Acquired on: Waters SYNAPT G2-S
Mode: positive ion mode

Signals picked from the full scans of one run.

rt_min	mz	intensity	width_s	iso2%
1.07	111.969	2.7e2	2	-
1.08	198.945	3.2e2	2	-
1.09	137.989	3.9e2	3	-
1.09	136.923	2.7e2	3	-
1.09	201.891	2.8e2	2	-
1.10	114.967	2.5e2	1	-
1.10	156.891	2.4e2	4	-
1.10	127.981	3.0e2	1	-
1.11	281.103	2.7e2	2	-
1.11	195.915	2.6e2	1	-
1.12	194.121	3.4e2	1	-
1.12	127.981	2.3e2	6	-
1.13	156.044	3.9e2	1	-
1.13	229.145	2.9e2	2	-
1.14	137.965	2.4e2	10	-
1.15	104.009	3.1e2	1	-
1.16	413.272	3.1e2	4	-
1.16	209.931	2.5e2	4	-
1.20	191.146	5.4e2	5	-
1.20	284.241	4.7e2	2	-
1.20	193.933	3.4e2	3	-
1.20	137.989	3.4e2	6	-
1.20	166.963	2.5e2	1	-
1.22	183.114	2.9e2	2	-
1.23	163.116	3.5e2	2	-
1.23	230.893	3.6e2	3	-
1.23	151.924	2.5e2	3	-
1.23	195.914	2.6e2	4	-
1.24	192.161	3.0e2	3	-
1.24	149.026	2.7e2	2	-
1.26	161.098	3.2e2	1	-
1.27	191.145	3.9e2	1	-
1.27	171.151	3.4e2	3	-
1.28	413.273	2.5e2	1	-
1.28	182.966	2.3e2	1	-
1.29	183.116	3.6e2	3	-
1.29	295.094	3.0e2	3	-
1.30	281.101	2.6e2	1	-
1.31	90.904	4.3e2	4	-
1.31	118.087	3.2e2	3	-
1.31	197.129	3.1e2	1	-
1.31	200.149	2.7e2	1	-
1.32	192.163	2.6e2	3	-
1.33	194.121	3.3e2	2	-
1.33	84.960	4.5e2	8	-
1.33	149.024	2.5e2	5	-
1.34	162.115	4.2e2	1	-
1.34	171.153	2.8e2	3	-
1.34	102.014	2.6e2	2	-
1.36	114.968	2.3e2	1	-
1.36	246.868	3.2e2	1	-
1.36	191.145	4.1e2	7	-
1.37	219.059	2.7e2	2	-
1.38	104.010	3.3e2	4	-
1.40	230.894	5.3e2	2	-
1.40	137.989	2.8e2	5	-
1.40	201.889	2.4e2	1	-
1.41	191.944	3.9e2	2	-
1.41	193.932	2.5e2	7	-
1.43	200.148	2.7e2	2	-
1.44	284.241	2.8e2	4	-
1.44	149.025	3.0e2	3	-
1.45	183.115	4.5e2	2	-
1.48	98.962	4.6e2	4	-
1.48	284.299	2.5e2	4	-
1.49	102.014	2.6e2	1	-
1.49	317.055	2.5e2	4	-
1.49	214.923	2.7e2	4	-
1.49	136.932	3.2e2	1	-
1.49	194.120	2.9e2	4	-
1.50	131.931	2.8e2	1	-
1.51	192.162	2.6e2	2	-
1.54	137.989	2.7e2	2	-
1.54	139.989	2.9e2	2	-
1.55	195.914	2.9e2	3	-
1.56	114.968	2.5e2	2	-
1.56	134.943	3.2e2	1	-
1.57	197.131	2.6e2	1	-
1.57	190.937	2.5e2	1	-
1.57	84.960	3.8e2	2	-
1.57	193.933	3.4e2	3	-
1.58	137.965	2.8e2	1	-
1.58	413.274	2.7e2	2	-
1.59	104.009	3.8e2	2	-
1.59	163.042	2.3e2	2	-
1.60	131.932	2.7e2	1	-
1.61	149.025	2.4e2	2	-
1.61	200.148	2.7e2	4	-
1.62	246.866	2.6e2	2	-
1.62	100.958	3.0e2	1	-
1.63	214.920	3.9e2	1	-
1.63	183.116	3.0e2	1	-
1.64	230.893	4.2e2	2	-
1.64	136.934	3.0e2	1	-
1.65	193.932	3.4e2	6	-
1.65	284.242	3.1e2	1	-
1.66	190.938	2.4e2	1	-
1.66	134.943	2.7e2	3	-
1.68	96.962	5.6e2	6	-
1.68	156.045	2.7e2	3	-
